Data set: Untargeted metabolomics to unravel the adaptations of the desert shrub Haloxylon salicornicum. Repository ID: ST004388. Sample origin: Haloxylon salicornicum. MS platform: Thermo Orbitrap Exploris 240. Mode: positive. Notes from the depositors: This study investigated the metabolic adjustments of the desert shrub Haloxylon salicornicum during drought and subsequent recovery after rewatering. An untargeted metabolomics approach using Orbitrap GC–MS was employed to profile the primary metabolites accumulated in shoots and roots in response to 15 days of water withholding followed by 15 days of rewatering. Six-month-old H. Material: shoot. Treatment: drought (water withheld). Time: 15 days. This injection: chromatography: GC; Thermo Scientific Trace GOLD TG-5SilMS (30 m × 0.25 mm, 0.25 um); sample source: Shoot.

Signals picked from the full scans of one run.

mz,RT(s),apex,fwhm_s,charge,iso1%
83.049,939,3.3e7,3,1,9
201.113,939,2.5e7,4,-,-
269.127,939,1.4e7,4,-,-
107.052,939,3.3e7,5,-,-
143.052,939,2.7e7,5,-,-
305.142,939,1.9e7,6,-,-
274.129,939,1.6e7,6,-,-
151.024,939,7.2e7,6,-,-
43.000,939,3.8e7,4,-,-
114.037,939,1.9e7,6,-,-
77.005,939,1.2e7,6,-,-
216.087,939,3.2e7,6,-,-
291.126,939,2.7e7,6,-,-
148.065,939,2.6e7,6,-,-
58.023,939,1.8e7,4,-,-
86.042,939,1.4e7,5,-,-
221.085,939,1.3e7,6,-,-
229.108,939,6.3e7,5,-,-
163.061,939,1.7e7,6,-,-
57.070,940,2.3e7,0,-,-
55.054,940,2.3e7,0,-,-
69.070,940,1.7e7,0,-,-
41.039,940,2.3e7,0,-,-
233.085,940,9.6e6,1,1,17
56.062,940,1.2e7,0,-,-
83.086,940,1.1e7,0,-,-
67.054,940,1.1e7,1,-,-
75.044,940,1.4e7,1,-,-
217.072,940,1.1e7,6,1,17
41.039,941,3.7e7,1,-,-
70.078,941,1.5e7,1,-,-
67.054,941,1.4e7,1,-,-
85.101,941,4.0e7,2,1,7
56.062,941,1.7e7,0,1,8
97.101,941,1.4e7,2,-,-
43.054,941,6.4e7,1,1,4
55.054,941,4.4e7,2,-,-
69.070,941,3.0e7,1,1,6
83.086,941,1.5e7,1,-,-
56.062,941,1.7e7,1,1,5
75.044,942,2.1e7,1,1,4
61.011,942,1.5e7,2,-,-
428.191,942,3.8e7,1,1,41
518.242,942,3.1e7,1,1,45
91.057,942,3.1e7,1,-,-
188.092,942,2.2e7,1,-,-
403.196,942,2.0e7,1,1,36
59.031,945,2.8e7,1,-,-
59.031,945,4.6e7,0,-,-
75.044,945,2.7e7,0,-,-
86.042,946,1.6e7,2,-,-
176.110,946,1.8e7,1,-,-
175.113,946,2.8e7,1,-,-
338.179,946,2.0e7,1,1,36
104.053,946,1.2e7,1,-,-
61.011,946,3.1e7,1,-,-
130.068,947,9.9e6,4,-,-
133.050,947,1.7e7,4,-,-
103.057,947,5.3e7,3,-,-
105.073,947,3.2e7,3,-,-
163.061,947,1.7e7,3,-,-
160.079,947,7.3e7,3,1,4
133.068,947,2.8e7,3,1,6
204.100,947,2.8e7,4,-,-
133.014,947,2.1e7,4,-,-
191.092,947,1.3e7,3,-,-
131.034,947,2.0e7,4,-,-
373.091,948,1.2e7,2,-,-
55.054,948,1.0e7,3,-,-
148.065,948,2.1e7,3,-,-
130.077,948,1.5e7,2,-,-
55.018,948,1.1e7,3,-,-
158.072,948,1.4e7,3,-,-
107.052,948,2.9e7,3,-,-
83.049,948,2.9e7,3,1,7
131.070,948,1.1e7,2,-,-
151.024,948,5.9e7,3,-,-
229.108,948,4.9e7,3,1,19
189.076,948,5.6e7,3,-,-
143.052,948,2.1e7,3,-,-
277.147,948,1.5e7,3,1,27
151.042,948,6.1e7,3,-,-
61.011,948,5.7e7,3,-,-
43.000,948,2.8e7,3,-,-
201.113,948,1.7e7,2,1,15
169.068,948,1.0e7,2,-,-
291.127,948,2.1e7,3,-,-
58.023,948,1.3e7,4,-,-
305.142,948,1.5e7,3,-,-
221.085,948,1.1e7,3,-,-
219.103,949,1.0e7,4,-,-
68.997,949,2.7e7,0,-,-
46.995,949,3.0e7,4,-,-
59.031,949,5.8e7,0,-,-
285.061,949,4.7e7,1,1,19
83.031,949,3.0e7,1,-,-
241.071,949,1.3e7,1,1,18
331.067,949,1.3e7,1,1,34
137.023,949,4.6e7,1,1,7
99.026,949,1.5e7,1,-,-
77.005,949,1.1e7,2,-,-
171.011,949,2.8e7,1,1,5
59.031,949,3.1e7,1,-,-
75.044,950,3.0e7,2,-,-
156.089,950,2.8e7,1,-,-
155.100,950,5.2e7,1,-,-
266.114,950,1.1e7,1,-,-
166.080,950,2.4e7,1,-,-
328.170,950,1.0e7,1,-,-
238.119,950,6.6e7,1,1,18
218.103,950,2.7e7,1,-,-
356.165,950,2.1e7,1,1,29
82.053,950,1.7e7,1,1,5
112.058,950,1.5e7,3,1,6
182.111,950,9.5e6,1,-,-
153.084,950,2.2e7,1,-,-
226.132,950,1.3e7,1,-,-
267.124,950,1.3e7,1,1,23
102.073,951,1.3e7,1,-,-
243.123,951,1.1e7,1,1,16
74.042,951,1.3e7,1,-,-
158.117,951,1.1e7,1,-,-
140.089,951,2.0e7,1,1,6
86.042,951,1.7e7,1,-,-
88.058,951,1.5e7,1,-,-
230.138,951,1.0e7,1,-,-
61.011,951,2.5e7,2,-,-
148.060,951,1.8e7,1,-,-
176.110,951,1.6e7,1,1,11
104.053,951,1.2e7,1,-,-
130.050,951,9.7e6,1,-,-
154.104,951,3.3e7,1,-,-
75.044,951,2.6e7,0,-,-
200.129,951,1.7e7,1,1,15
434.263,951,1.1e7,1,1,41
68.026,951,9.6e6,1,-,-
91.057,951,3.9e7,1,-,-
230.116,951,3.6e7,1,-,-
175.113,951,2.6e7,1,-,-
115.081,951,1.4e7,1,-,-
74.042,951,1.3e7,1,-,-
228.160,951,1.1e7,1,-,-
133.050,951,1.0e7,2,-,-
132.029,951,9.8e6,2,-,-
172.097,951,1.0e7,1,-,-
214.108,951,9.5e6,1,1,17
114.073,952,1.5e7,1,1,5
75.044,952,2.5e7,1,-,-
59.031,953,1.4e7,0,-,-
89.042,954,1.3e7,1,-,-
319.158,954,2.7e7,2,1,27
157.068,954,2.0e7,2,1,7
129.073,954,1.9e7,2,1,5
217.108,954,4.1e7,4,1,14
205.108,954,1.2e7,2,1,15
91.057,954,2.1e7,0,-,-
89.042,955,1.6e7,1,-,-
59.031,955,2.6e7,1,-,-
75.044,955,2.4e7,1,-,-
156.084,955,9.7e6,1,-,-
75.044,956,2.8e7,0,-,-
189.076,956,3.8e7,2,-,-
89.042,956,3.4e7,1,-,-
159.084,956,1.6e7,2,-,-
107.052,956,1.1e7,2,-,-
131.034,956,1.0e7,2,-,-
163.061,956,1.6e7,2,-,-
116.029,956,6.3e7,2,1,3
143.052,956,5.3e7,2,1,6
74.046,956,4.6e7,2,1,5
219.087,956,2.6e7,2,1,13
277.147,956,1.4e7,2,1,25
133.014,956,1.2e7,2,-,-
389.127,956,1.2e7,1,-,-
113.023,956,4.3e7,2,1,6
129.037,956,3.9e7,2,-,-
171.047,956,3.9e7,2,1,7
131.052,956,3.6e7,2,1,5
151.024,956,3.3e7,2,-,-
150.045,956,3.1e7,2,-,-
373.132,956,2.9e7,1,1,32
151.042,956,2.3e7,2,-,-
447.151,956,1.5e7,1,1,44
133.068,956,1.4e7,2,1,6
159.047,956,9.6e6,1,-,-
247.118,956,6.9e7,2,1,19
85.028,956,6.3e7,2,1,5
45.016,956,5.9e7,2,-,-
91.057,956,5.6e7,2,-,-
191.092,956,2.5e7,2,1,12
61.011,956,2.3e7,2,-,-
233.103,956,1.2e7,1,1,17
46.995,956,1.2e7,3,-,-
130.045,956,1.1e7,1,1,6
305.142,956,1.9e7,2,-,-
345.137,956,1.1e7,2,-,-
217.071,956,1.1e7,2,-,-
59.031,956,3.5e7,1,-,-
167.056,956,3.1e7,2,-,-
419.157,956,1.2e7,2,1,37
380.190,957,4.9e7,1,1,32
333.137,957,2.3e7,2,1,30
75.044,957,1.5e7,1,-,-
160.079,957,1.5e7,2,-,-
159.095,957,1.2e7,1,1,7
319.158,958,1.6e7,2,1,28
129.073,958,1.4e7,2,-,-
59.031,958,1.1e7,1,-,-
204.100,959,5.7e7,1,1,9
147.084,959,1.1e7,1,-,-
45.016,960,2.6e7,2,-,-
59.031,960,1.1e7,1,-,-
280.155,960,3.0e7,1,1,22
179.089,960,2.0e7,1,1,9
59.031,960,1.2e7,0,-,-
75.026,960,4.6e7,4,-,-
100.058,960,4.0e7,1,-,-
354.174,960,1.3e7,1,1,28
45.016,960,3.5e7,2,-,-
75.044,960,1.7e7,2,-,-
61.011,960,1.4e7,2,-,-
59.032,960,1.3e7,1,-,-
75.026,961,4.3e7,0,-,-
59.031,961,1.6e7,1,1,2
89.042,961,1.4e7,2,-,-
117.037,961,2.0e7,2,-,-
292.135,961,1.0e7,1,-,-
59.031,961,1.4e7,0,-,-
333.137,961,1.5e7,1,1,27
159.095,961,1.2e7,1,-,-
143.052,966,1.0e7,2,-,-
59.031,969,1.1e7,1,1,3
61.011,969,1.1e7,1,-,-
91.057,969,2.3e7,1,-,-
75.044,969,1.6e7,1,-,-
291.127,969,1.2e7,2,1,25
191.092,969,4.4e7,2,1,12
265.111,969,1.6e7,1,1,23
221.085,969,1.4e7,2,-,-
147.066,969,5.4e7,2,-,-
150.045,969,1.9e7,2,-,-
167.056,969,1.8e7,3,-,-
151.042,969,1.4e7,3,-,-
61.011,969,1.4e7,1,-,-
59.031,969,2.1e7,1,-,-
74.046,970,3.0e7,3,-,-
143.052,970,1.2e7,3,-,-
91.057,970,3.4e7,1,1,4
45.016,970,3.5e7,3,-,-
61.011,970,1.6e7,1,-,-
129.037,970,3.8e7,2,1,4
204.100,970,3.5e7,2,1,9
91.057,970,3.4e7,1,-,-
151.024,970,2.5e7,3,-,-
59.031,970,2.3e7,1,-,-
243.123,970,2.1e7,2,-,-
103.057,970,1.7e7,2,-,-
130.068,970,1.3e7,1,-,-
170.077,970,1.0e7,1,-,-
361.169,970,4.8e7,1,-,-
189.076,970,3.4e7,2,-,-
117.037,970,2.5e7,2,1,4
129.073,970,2.4e7,2,1,6
331.157,970,1.2e7,3,-,-
169.068,970,4.0e7,1,-,-
89.042,970,2.3e7,1,-,-
75.044,970,2.0e7,1,1,4
271.119,970,1.3e7,1,-,-
157.068,970,1.3e7,2,1,6
362.170,970,1.6e7,1,-,-
59.031,971,1.2e7,1,-,-
45.016,978,1.8e7,1,-,-
45.016,979,2.1e7,1,-,-
75.044,979,9.9e6,0,-,-
333.137,979,1.5e7,1,1,29
217.071,979,1.8e7,2,1,15
305.142,979,1.6e7,1,1,27
59.031,983,1.7e7,1,1,2
59.031,983,2.2e7,0,-,-
89.042,983,2.7e7,1,1,5
174.113,983,1.4e7,1,1,10
75.044,983,2.6e7,1,1,4
130.068,983,1.4e7,2,-,-
148.079,983,9.9e6,1,-,-
61.011,983,2.0e7,1,-,-
59.031,983,3.3e7,1,1,3
89.042,983,3.2e7,1,-,-
74.050,983,2.6e7,2,-,-
157.068,983,1.9e7,2,1,6
271.119,983,1.5e7,1,1,21
169.068,983,4.7e7,1,-,-
243.124,983,2.2e7,1,-,-
143.052,983,1.5e7,2,-,-
170.077,983,1.3e7,1,-,-
46.995,983,1.0e7,3,-,-
75.026,983,7.3e7,3,1,2
361.169,983,5.4e7,1,1,32
129.037,983,4.4e7,2,1,4
117.037,983,3.2e7,2,1,3
59.031,983,3.2e7,0,1,3
103.057,983,1.7e7,2,1,6
133.014,983,1.2e7,2,-,-
147.066,984,5.8e7,2,-,-
45.016,984,4.4e7,2,-,-
129.073,984,2.6e7,2,-,-
91.057,984,4.4e7,2,1,4
151.024,984,3.3e7,2,-,-
151.042,984,1.6e7,2,-,-
74.046,984,4.0e7,2,-,-
75.044,984,2.6e7,1,-,-
150.045,984,1.9e7,2,-,-
167.056,984,1.8e7,2,-,-
59.031,985,1.4e7,1,-,-
61.011,992,1.1e7,1,-,-
89.042,992,1.6e7,1,-,-
205.108,992,1.4e7,1,-,-
75.044,992,2.3e7,1,-,-
59.031,992,2.7e7,0,-,-
61.011,992,1.7e7,1,-,-
89.042,993,3.1e7,1,-,-
75.044,993,3.7e7,1,-,-
61.011,993,3.1e7,1,-,-
133.050,993,2.4e7,3,-,-
71.049,993,1.4e7,2,-,-
146.076,993,1.1e7,3,-,-
74.046,993,6.5e7,2,-,-
89.042,993,5.3e7,1,1,4
116.029,993,2.9e7,3,-,-
107.052,993,1.6e7,3,-,-
207.087,993,1.5e7,2,1,17
149.061,993,1.2e7,1,-,-
59.031,993,6.5e7,1,1,3
260.126,993,6.2e7,3,1,21
163.061,993,6.1e7,3,-,-
357.106,993,2.7e7,1,1,26
245.103,993,2.2e7,3,1,21
433.207,993,1.7e7,2,1,39
131.052,993,1.6e7,3,-,-
233.103,993,1.6e7,3,1,20
46.995,993,1.6e7,3,-,-
230.116,993,1.5e7,3,1,18
239.095,993,1.4e7,3,1,22
181.071,993,1.2e7,3,-,-
320.149,993,1.2e7,2,-,-
177.076,993,1.1e7,2,1,11
77.005,993,1.1e7,3,-,-
204.100,993,6.0e7,3,-,-
319.156,993,4.1e7,4,-,-
343.158,993,1.7e7,2,-,-
265.111,993,1.5e7,3,-,-
81.034,993,1.5e7,3,-,-
43.000,993,1.2e7,3,-,-
312.085,993,1.0e7,1,1,25
59.032,994,4.9e7,0,1,4
291.127,994,2.0e7,3,-,-
243.123,994,1.6e7,3,-,-
432.200,994,1.2e7,2,-,-
215.092,994,1.0e7,3,-,-
61.011,994,2.8e7,1,-,-
89.042,994,4.0e7,1,-,-
221.085,994,3.0e7,3,-,-
89.042,995,3.8e7,0,-,-
151.042,995,4.3e7,3,-,-
74.046,995,6.9e7,1,-,-
143.052,995,6.6e7,2,1,5
75.026,995,6.6e7,0,-,-
150.045,995,5.9e7,3,1,7
129.073,995,5.7e7,3,-,-
129.037,995,5.7e7,3,-,-
189.076,995,5.6e7,2,-,-
89.042,995,5.2e7,1,-,-
151.024,995,5.1e7,3,-,-
157.068,995,3.3e7,4,1,7
61.011,995,3.0e7,1,-,-
103.057,995,2.9e7,3,1,5
359.153,995,2.4e7,2,1,35
217.072,995,2.2e7,3,-,-
131.034,995,2.1e7,3,-,-
133.014,995,2.0e7,3,-,-
331.158,995,1.2e7,4,1,32
171.047,995,1.1e7,2,-,-
117.037,995,4.0e7,1,-,-
277.147,995,1.8e7,1,1,21
433.172,995,1.7e7,1,1,31
345.137,995,1.7e7,2,1,32
148.065,995,1.3e7,3,-,-
130.045,995,1.2e7,1,-,-
169.068,995,1.1e7,1,-,-
167.056,995,5.8e7,3,-,-
205.109,995,1.4e7,1,-,-
45.016,996,3.1e7,1,-,-
43.054,998,5.3e7,1,-,-
41.039,998,2.8e7,0,-,-
83.086,998,1.6e7,1,-,-
70.078,998,1.8e7,0,-,-
55.054,998,5.8e7,1,1,5
297.134,998,3.1e7,1,1,23
39.023,998,1.1e7,1,-,-
85.101,998,5.4e7,1,1,6
67.054,998,1.8e7,1,1,5
